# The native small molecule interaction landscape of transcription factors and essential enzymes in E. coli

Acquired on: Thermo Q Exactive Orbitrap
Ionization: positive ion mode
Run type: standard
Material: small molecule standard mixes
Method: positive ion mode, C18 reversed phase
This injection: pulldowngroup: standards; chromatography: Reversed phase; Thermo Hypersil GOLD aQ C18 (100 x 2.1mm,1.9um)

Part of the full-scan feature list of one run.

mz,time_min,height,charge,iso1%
498.901,6.79,5.4e4,-,-
566.889,6.79,4.6e4,-,-
253.180,6.79,3.8e4,-,-
349.310,6.79,3.0e4,-,-
353.323,6.81,2.1e5,-,-
481.284,6.81,2.0e5,-,-
403.240,6.81,1.7e5,-,-
511.295,6.81,1.0e5,-,-
504.359,6.81,8.5e4,-,-
467.353,6.81,6.7e4,-,-
688.497,6.81,6.1e4,-,-
693.455,6.81,5.9e4,-,-
431.337,6.81,5.7e4,-,-
523.471,6.81,5.0e4,-,-
446.164,6.81,3.9e4,-,-
445.243,6.81,3.7e4,-,-
365.267,6.81,3.6e4,-,-
476.329,6.82,1.0e5,-,-
428.393,6.82,4.7e4,-,-
457.370,6.82,4.3e4,-,-
196.956,6.84,3.9e4,-,-
283.115,6.84,3.6e4,-,-
225.221,6.84,3.4e4,-,-
325.163,6.84,3.2e4,-,-
233.154,6.86,3.4e4,-,-
192.972,6.86,3.1e4,-,-
425.410,6.87,6.0e4,-,-
370.322,6.89,1.3e5,-,-
183.138,6.89,3.6e4,-,-
567.230,6.91,5.2e4,-,-
435.345,6.91,5.1e4,-,-
354.337,6.91,5.0e4,-,-
275.237,6.91,3.3e4,-,-
437.288,6.93,1.9e5,-,-
372.347,6.93,1.4e5,1,28
455.355,6.93,6.6e4,-,-
410.315,6.93,4.7e4,-,-
235.205,6.93,3.9e4,-,-
519.439,6.94,9.2e4,-,-
337.202,6.94,8.2e4,-,-
